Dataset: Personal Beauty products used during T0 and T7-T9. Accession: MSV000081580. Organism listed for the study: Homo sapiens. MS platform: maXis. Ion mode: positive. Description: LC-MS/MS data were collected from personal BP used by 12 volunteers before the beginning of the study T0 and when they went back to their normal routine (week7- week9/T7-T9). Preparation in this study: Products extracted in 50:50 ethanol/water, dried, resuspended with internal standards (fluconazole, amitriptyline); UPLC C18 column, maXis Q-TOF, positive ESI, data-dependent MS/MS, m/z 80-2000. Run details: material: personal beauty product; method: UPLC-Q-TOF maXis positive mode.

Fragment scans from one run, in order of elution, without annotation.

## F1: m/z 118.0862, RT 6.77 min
mz,height (%)
116.0005,10
118.0869,100

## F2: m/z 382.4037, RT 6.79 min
mz,height (%)
79.9996,11
115.0775,18
136.0971,15
245.1390,15
259.0930,11
317.9448,15
325.1169,16
328.9746,13
331.2193,11
349.3728,11
363.0788,13
364.2009,8
365.2944,12
382.4055,100

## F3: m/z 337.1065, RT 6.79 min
mz,height (%)
97.9923,56
125.1057,65
145.0242,48
172.0668,72
184.0072,58
191.9439,56
223.0414,56
253.9508,48
293.1656,47
295.1603,48
297.2405,57
298.2491,63
313.1808,63
337.1028,100

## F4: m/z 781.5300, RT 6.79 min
mz,height (%)
256.9375,27
406.7848,19
411.0945,21
411.7598,25
436.8224,23
481.2426,19
584.9040,40
612.9404,25
681.2795,23
682.1515,31
734.8846,21
735.7148,21
778.5665,36
781.5329,100

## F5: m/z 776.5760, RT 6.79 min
mz,height (%)
89.0605,45
101.0584,40
133.0690,39
133.0850,32
158.9590,30
177.1127,34
309.2773,30
355.1374,28
400.9160,32
507.0979,29
610.3837,35
613.1078,34
701.9037,38
776.5699,100

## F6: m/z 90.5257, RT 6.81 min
mz,height (%)
79.0334,23
88.0231,100

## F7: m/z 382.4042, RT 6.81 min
mz,height (%)
177.1074,5
187.0073,6
247.0944,7
248.0328,6
279.2296,5
301.1193,5
323.7776,4
343.2537,5
352.8445,7
354.0742,5
359.1762,5
377.2570,4
380.7440,7
382.4037,100

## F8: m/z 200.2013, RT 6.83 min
mz,height (%)
76.0764,22
89.0615,16
117.0908,14
128.9526,12
144.0227,21
158.9638,20
177.9709,11
179.0014,8
179.1158,4
183.1478,13
187.9626,21
189.0134,22
200.1984,100

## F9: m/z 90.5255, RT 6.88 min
mz,height (%)
88.0249,100
88.3712,19

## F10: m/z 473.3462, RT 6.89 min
mz,height (%)
89.0585,10
249.1484,8
272.9432,7
277.9848,8
287.0366,7
293.1652,8
320.0179,8
349.2162,8
368.1110,9
380.2394,7
416.1072,9
449.1270,8
471.2247,7
473.3440,100

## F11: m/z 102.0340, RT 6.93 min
mz,height (%)
79.0192,48
88.0230,73
90.5270,100
91.5446,58
99.4757,33
99.5273,52
99.7138,20

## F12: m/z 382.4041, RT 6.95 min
mz,height (%)
110.9564,8
137.1008,8
157.0870,11
158.1128,8
172.9937,9
196.1308,7
217.0402,10
235.2888,8
263.0147,8
295.1942,8
314.2228,10
322.1662,9
365.2751,7
382.4048,100

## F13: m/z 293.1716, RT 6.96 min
mz,height (%)
138.9975,34
157.0497,58
158.1028,43
161.0511,37
162.0643,44
168.0380,42
203.0906,46
221.1155,29
231.0933,32
237.9769,42
246.8631,34
253.1149,50
275.2869,39
293.1757,100

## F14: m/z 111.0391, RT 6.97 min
mz,height (%)
77.1082,64
97.0244,98
98.9371,62
99.0143,100
101.0064,86

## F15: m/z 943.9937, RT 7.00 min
mz,height (%)
293.1652,56
308.7666,69
327.2384,51
472.1703,44
485.1268,64
642.8918,44
643.2094,47
648.8282,44
652.0681,60
652.7891,52
698.6042,56
719.9245,47
837.8914,44
943.9839,100

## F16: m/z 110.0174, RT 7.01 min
mz,height (%)
89.5055,33
90.5222,33
97.5165,33
98.5124,100
99.0114,72
99.5123,36
99.5256,31
100.4915,17
100.5194,36

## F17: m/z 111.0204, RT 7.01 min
mz,height (%)
79.0174,65
80.0689,32
80.0813,33
87.0035,68
88.0221,56
90.0462,12
97.0283,100
98.0099,50
99.0138,54
100.0774,34
102.0339,32
107.0193,47
107.9323,30
109.0152,35

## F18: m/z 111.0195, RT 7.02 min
mz,height (%)
87.0086,46
88.0222,57
91.0242,31
99.0119,100
109.0963,40

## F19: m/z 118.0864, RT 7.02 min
mz,height (%)
112.8955,25
118.0863,100

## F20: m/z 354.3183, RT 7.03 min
mz,height (%)
85.0999,23
99.0618,31
130.9128,36
146.0313,31
221.1510,42
287.0637,35
288.9328,32
299.0993,23
311.1679,23
313.1805,20
321.0894,25
327.1451,20
330.0967,23
331.3139,100

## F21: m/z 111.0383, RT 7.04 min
mz,height (%)
87.0004,100
88.0203,71
99.0112,100
100.0099,49
105.9874,62
107.0276,25
111.0423,68

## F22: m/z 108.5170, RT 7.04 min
mz,height (%)
89.5094,53
90.9464,35
97.5107,57
98.0119,44
98.5132,100

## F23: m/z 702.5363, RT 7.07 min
mz,height (%)
89.0622,65
133.0833,100
133.1031,32
177.1076,38
221.1419,41
311.2131,33
337.0969,33
353.2287,32
412.3926,31
425.9336,31
503.3078,32
504.3163,37
665.7079,37
702.5274,65

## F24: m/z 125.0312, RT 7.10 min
mz,height (%)
89.9386,100
125.0346,96

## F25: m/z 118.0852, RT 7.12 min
mz,height (%)
111.9344,5
118.0872,100

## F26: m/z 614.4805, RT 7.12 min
mz,height (%)
87.0457,29
133.0815,28
264.0183,32
292.8898,32
337.8934,32
415.2480,78
416.2601,37
460.0929,28
464.1999,36
477.7640,37
534.2542,30
548.1329,30
575.3510,29
614.4799,100

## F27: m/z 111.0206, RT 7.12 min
mz,height (%)
93.0611,46
93.0803,33
96.9089,54
97.0283,100
99.0084,74

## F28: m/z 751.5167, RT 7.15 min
mz,height (%)
89.0567,17
226.9446,17
264.0830,12
333.1051,14
442.2654,13
479.0686,18
484.1250,12
520.1226,12
538.7807,20
591.6783,14
600.0250,15
748.5681,14
749.5562,13
751.5200,100

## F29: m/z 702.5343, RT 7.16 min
mz,height (%)
117.0887,18
133.0862,35
137.0588,13
249.1359,13
298.1732,18
316.3088,22
352.2954,18
355.1932,17
388.2437,15
520.8434,15
525.8005,15
554.1720,19
685.5026,15
702.5352,100

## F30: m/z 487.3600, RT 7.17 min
mz,height (%)
129.0926,16
206.0077,13
215.0939,8
283.1764,18
284.1742,12
329.1833,16
337.2029,12
375.2282,10
378.1877,13
393.2462,10
415.1913,12
439.1143,10
451.1771,9
487.3633,100

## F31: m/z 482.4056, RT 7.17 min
mz,height (%)
133.0817,49
133.0963,74
134.0899,84
168.0998,72
190.9973,39
195.1213,43
239.1466,47
249.1487,45
283.1707,100
285.0227,43
337.0934,46
337.2066,77
443.3068,51
482.4017,43

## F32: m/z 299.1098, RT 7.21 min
mz,height (%)
90.9781,14
133.9717,12
149.0668,16
159.0140,13
188.8823,12
189.1268,97
190.1293,38
229.8077,10
251.0948,12
275.1451,12
277.2157,13
297.1650,12
297.2531,11
299.1107,100

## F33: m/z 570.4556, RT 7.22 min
mz,height (%)
90.9757,18
103.0405,18
133.0900,18
177.1130,14
238.8395,23
321.2035,14
342.7013,14
371.2304,15
387.1557,15
453.7950,18
528.0004,20
553.4368,56
554.4172,15
570.4604,100

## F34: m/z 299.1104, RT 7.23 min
mz,height (%)
143.0882,4
159.0918,4
161.1308,12
171.1151,5
189.1287,100
190.1315,6
241.1965,7
259.2076,6
299.1092,31

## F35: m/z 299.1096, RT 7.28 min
mz,height (%)
171.1179,17
179.0254,15
189.1273,57
190.1358,28
211.0807,13
225.8947,11
239.2360,17
257.2466,16
259.2080,11
275.1551,13
277.2200,13
283.0094,11
295.1739,16
299.1082,100

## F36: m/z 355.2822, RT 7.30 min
mz,height (%)
95.0839,14
111.0646,12
117.0728,12
131.9774,13
181.1197,12
219.9821,15
236.9876,15
263.2343,11
313.3217,15
314.3042,14
331.3058,13
334.2239,11
339.2949,10
355.2795,100

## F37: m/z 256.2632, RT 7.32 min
mz,height (%)
89.0605,13
97.0695,9
103.0749,9
103.0890,10
138.9062,10
141.1622,10
152.0305,13
158.1579,10
209.0781,10
213.9266,11
246.1579,15
248.9981,11
254.1694,9
256.2644,100

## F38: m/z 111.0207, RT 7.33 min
mz,height (%)
87.0031,74
91.0129,69
96.0089,61
97.0304,73
99.0104,89
100.1014,47
105.0196,100
106.0182,80
109.0216,55

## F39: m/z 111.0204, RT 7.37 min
mz,height (%)
87.0058,100
88.0016,81
97.0107,96
97.0303,96
97.9292,34
100.0098,65
107.0111,35
108.0191,96

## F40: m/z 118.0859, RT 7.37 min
mz,height (%)
116.9704,21
118.0855,100
118.1149,16

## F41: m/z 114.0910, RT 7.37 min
mz,height (%)
102.5044,18
111.5141,20
114.0897,100

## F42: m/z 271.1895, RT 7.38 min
mz,height (%)
90.9748,19
95.0818,38
97.0596,24
133.0964,24
211.1989,22
212.2113,30
229.2203,46
234.7462,33
237.2199,36
247.2286,42
252.0027,24
252.0816,26
255.1703,23
271.1874,100

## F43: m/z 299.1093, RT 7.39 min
mz,height (%)
91.0525,18
123.0791,20
140.1505,16
189.1283,24
190.1300,16
211.0544,21
258.8814,15
259.2110,22
259.2846,20
265.1046,18
275.1613,22
287.0971,21
297.2347,16
299.1111,100

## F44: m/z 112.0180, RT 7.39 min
mz,height (%)
91.0279,96
97.0106,97
101.0083,80
106.0139,100

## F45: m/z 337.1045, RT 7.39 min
mz,height (%)
111.1134,17
116.9703,14
139.0395,17
151.1026,14
159.0038,11
195.0963,14
213.9059,15
255.2509,15
280.2166,19
295.1564,15
316.1920,14
319.3424,15
335.3399,13
337.1016,100

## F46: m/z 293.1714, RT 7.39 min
mz,height (%)
125.0299,40
143.9748,33
157.0483,49
158.0502,34
161.0635,31
203.0876,100
210.9620,34
212.8111,28
228.9223,53
229.9521,36
237.1401,42
240.9206,32
273.1862,25
293.1716,72

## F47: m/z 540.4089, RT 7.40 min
mz,height (%)
117.0865,65
236.0943,58
257.2558,72
262.1994,51
267.1640,55
337.1991,77
338.1051,58
363.3055,68
390.2556,100
419.6916,52
433.9471,65
481.0456,86
508.0039,76
540.4138,96

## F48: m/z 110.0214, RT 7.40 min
mz,height (%)
86.9992,100
88.0240,100
90.0027,27
90.9501,82
91.0488,18
98.0138,91
99.0149,98
99.0656,37
99.1092,21
106.0344,81
108.0170,33

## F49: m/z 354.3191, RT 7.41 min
mz,height (%)
75.0223,44
95.0139,56
111.0588,46
114.0814,45
137.1774,63
155.1766,47
158.9661,48
243.0140,53
308.1379,56
310.6872,51
313.2012,48
313.2876,43
331.2976,70
354.3219,100

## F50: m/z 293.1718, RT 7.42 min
mz,height (%)
112.1194,100
133.0504,66
157.0460,73
189.1225,46
203.0903,66
213.9523,56
269.8905,59
277.1325,69

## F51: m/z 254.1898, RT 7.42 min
mz,height (%)
118.9676,35
171.1029,32
181.1754,17
202.9798,21
213.9203,21
231.2018,34
237.2257,27
246.0731,36
254.1886,100

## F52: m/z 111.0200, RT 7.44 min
mz,height (%)
87.0043,100
88.0273,40
97.0087,67
98.0158,15
99.0144,50
101.9235,21
109.0163,39
109.0401,46

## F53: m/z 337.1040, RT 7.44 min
mz,height (%)
83.0183,30
100.9903,23
192.0703,28
220.2353,31
224.1350,38
252.9440,24
296.1717,38
301.1292,35
318.2137,17
319.2892,19
320.9111,33
331.2243,17
335.2562,20
337.1082,100

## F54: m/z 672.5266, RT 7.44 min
mz,height (%)
200.0731,43
226.1514,33
278.8274,31
316.1461,32
337.7981,40
358.1893,34
361.0960,47
370.7360,35
393.2027,33
399.0547,38
422.9357,34
528.1323,30
597.2325,39
672.5339,100

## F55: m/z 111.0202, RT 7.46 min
mz,height (%)
77.9958,82
87.0049,81
88.0222,82
94.0630,74
94.9462,26
97.0068,81
97.0283,76
98.0080,63
99.0105,87
99.1231,33
101.0112,100
107.0955,26

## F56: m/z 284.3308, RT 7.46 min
mz,height (%)
82.9459,13
97.1008,9
109.1022,10
124.1224,9
139.1147,8
168.0329,9
220.9086,14
223.2016,8
242.2526,9
247.2506,10
265.2505,11
266.2519,8
268.0781,8
284.3294,100

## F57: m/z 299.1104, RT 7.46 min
mz,height (%)
136.9588,10
159.1193,22
187.1676,18
189.1295,21
190.8024,30
258.2583,20
259.2016,16
268.1660,23
271.0844,18
275.1550,26
297.2451,22
299.1123,100

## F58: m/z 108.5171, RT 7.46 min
mz,height (%)
76.4028,47
79.2244,13
87.0030,100
89.0060,47
98.5094,73
98.5243,53

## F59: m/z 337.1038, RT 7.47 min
mz,height (%)
145.8752,14
172.9440,23
195.0798,14
224.1292,82
225.1348,25
253.9664,25
265.1631,29
272.8876,25
293.1620,24
295.1840,20
326.7821,32
330.9063,14
335.3329,26
337.1036,100

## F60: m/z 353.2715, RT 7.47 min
mz,height (%)
111.0632,57
129.0768,66
168.0380,68
186.9555,61
198.8603,55
258.2263,61
293.1689,61
306.2359,60
310.8594,54
321.3602,51
331.3119,97
332.3000,100
337.2652,60
338.3486,68

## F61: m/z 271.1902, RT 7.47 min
mz,height (%)
93.0765,44
98.0139,39
124.0870,33
125.9252,4
163.1417,27
192.8648,24
229.2264,22
241.2048,24
255.1749,50
271.1897,100

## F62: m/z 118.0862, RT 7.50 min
mz,height (%)
118.0501,19
118.0862,100
118.2100,4
118.2316,6
118.2532,5
118.3527,10

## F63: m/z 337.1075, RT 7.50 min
mz,height (%)
151.1004,38
256.1222,35
295.1688,47
312.1330,35
314.8892,42
334.8962,31
337.1064,100

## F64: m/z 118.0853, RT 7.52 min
mz,height (%)
95.9367,5
118.0864,100

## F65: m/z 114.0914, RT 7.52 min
mz,height (%)
96.9637,29
114.0912,100

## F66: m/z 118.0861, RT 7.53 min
mz,height (%)
75.9326,11
109.2271,5
115.9620,24
118.0843,100

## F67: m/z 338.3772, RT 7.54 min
mz,height (%)
107.9634,16
114.8770,13
117.9399,14
201.0473,13
221.1805,17
275.1417,19
277.7464,18
295.1532,12
299.1077,34
302.0822,20
319.1721,18
322.2018,10
336.2509,19
338.3759,100

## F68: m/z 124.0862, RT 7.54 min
mz,height (%)
91.0223,18
100.0312,28
106.9454,25
109.0360,30
124.0844,100

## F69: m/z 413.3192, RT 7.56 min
mz,height (%)
227.0582,88
242.8531,44
247.1379,84
313.7928,66
315.8104,100
331.2280,52
343.7949,98
353.0383,73
366.4004,69
367.1962,62
373.0670,50
388.2240,48

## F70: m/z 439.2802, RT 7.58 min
mz,height (%)
152.0156,11
156.9151,16
237.1188,13
257.1889,11
276.9318,10
296.2265,10
307.6777,13
313.7611,11
337.2248,10
342.9034,11
356.1792,10
387.2688,10
396.1372,11
439.2818,100

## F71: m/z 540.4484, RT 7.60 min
mz,height (%)
89.0567,30
133.0850,40
133.0996,30
134.0937,30
177.1116,50
196.8749,33
268.1596,25
271.1924,27
280.9662,29
285.3318,25
459.8286,28
523.4232,39
524.4271,74
540.4406,100

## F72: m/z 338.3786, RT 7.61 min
mz,height (%)
111.0800,6
151.1518,6
155.0704,11
174.9866,6
180.8200,7
218.0489,5
274.1107,7
295.1089,4
299.1870,6
317.1405,6
321.3105,6
336.1308,6
336.3276,6
338.3775,100

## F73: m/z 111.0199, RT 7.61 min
mz,height (%)
99.9502,71
100.0278,100

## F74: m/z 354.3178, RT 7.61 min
mz,height (%)
76.0297,28
83.0872,35
90.9768,27
113.0900,28
125.0945,29
154.9219,22
155.1496,37
265.2538,25
301.2932,29
313.2935,31
331.3030,100
332.3110,27
350.3246,25
354.3195,69

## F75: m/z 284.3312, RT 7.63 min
mz,height (%)
85.1053,11
115.0667,12
125.0899,12
148.9308,8
153.1292,15
167.1474,13
218.9274,12
261.2443,14
284.3329,100

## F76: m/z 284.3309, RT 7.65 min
mz,height (%)
97.9921,9
115.9662,15
137.0937,11
137.1356,10
141.9591,12
168.0482,10
199.0508,12
256.8988,13
261.0964,14
261.9419,10
265.2503,12
267.2745,9
275.1152,11
284.3320,100

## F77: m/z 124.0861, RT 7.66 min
mz,height (%)
91.0279,14
100.0296,12
124.0852,100

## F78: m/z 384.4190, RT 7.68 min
mz,height (%)
100.9504,13
123.1167,18
132.9909,12
212.9795,14
213.1594,16
234.1648,11
261.1415,13
319.2645,17
321.0288,10
323.3343,31
325.2708,10
327.3824,12
382.4053,32
384.4202,100

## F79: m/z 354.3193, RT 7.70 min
mz,height (%)
80.9501,42
127.1462,39
131.0903,42
158.9638,58
195.1241,45
203.7767,39
295.3103,46
311.2800,39
331.3034,100
332.8328,48
333.2972,39
336.3347,45
352.3943,62
354.3207,76

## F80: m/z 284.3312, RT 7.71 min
mz,height (%)
90.9786,13
114.1346,17
151.1517,16
161.1343,16
175.1417,5
202.8951,17
208.8824,17
242.2432,11
259.1247,7
284.3305,100

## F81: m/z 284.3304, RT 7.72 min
mz,height (%)
82.9423,15
149.1299,35
155.1099,26
158.9664,22
179.1504,23
211.9248,32
218.9187,23
238.9162,8
246.9100,15
251.9082,39
266.9401,26
284.3299,100

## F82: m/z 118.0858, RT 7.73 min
mz,height (%)
99.9442,29
118.0861,100

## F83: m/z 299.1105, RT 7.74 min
mz,height (%)
83.0818,6
107.0812,17
151.0150,27
189.1317,22
217.8876,18
228.8866,19
233.9004,9
257.2435,24
280.1938,18
293.1622,13
297.2405,17
299.1133,100

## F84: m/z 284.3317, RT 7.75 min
mz,height (%)
76.0366,15
107.9676,27
175.0156,15
200.0368,14
216.9261,27
220.8615,25
224.2454,19
226.1548,25
242.2559,9
243.9265,19
266.2618,21
279.9110,24
284.3300,100

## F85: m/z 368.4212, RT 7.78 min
mz,height (%)
140.9614,56
156.8902,35
175.1286,60
218.9127,45
224.1529,100
229.9282,77
285.1838,52
322.8444,47
326.3760,39
327.0875,48
352.6949,39
366.3701,57
366.4158,67

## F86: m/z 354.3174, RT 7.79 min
mz,height (%)
131.0925,41
135.0807,36
154.1062,48
271.9916,38
289.0610,38
290.1064,36
293.2231,41
313.2905,64
325.8159,38
331.3029,100
331.8832,46
338.3355,34
352.3849,42
354.3188,86

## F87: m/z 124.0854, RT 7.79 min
mz,height (%)
91.0203,20
117.8881,28
124.0882,100

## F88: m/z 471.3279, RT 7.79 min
mz,height (%)
80.9483,17
89.0622,21
133.0803,15
141.0817,14
170.9990,17
221.9202,18
284.8179,14
286.8951,13
304.1450,16
348.7260,16
355.1444,19
423.3488,18
469.4441,17
471.3274,100

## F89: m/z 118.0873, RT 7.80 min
mz,height (%)
99.9482,15
118.0858,100

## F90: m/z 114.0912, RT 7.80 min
mz,height (%)
113.0624,26
114.0913,100

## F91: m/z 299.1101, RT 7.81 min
mz,height (%)
97.1008,13
128.9549,12
140.0824,12
141.0889,17
184.8852,18
189.1298,18
242.1413,13
253.9095,14
262.9503,11
275.8876,11
277.9122,12
283.2769,14
297.2472,12
299.1096,100
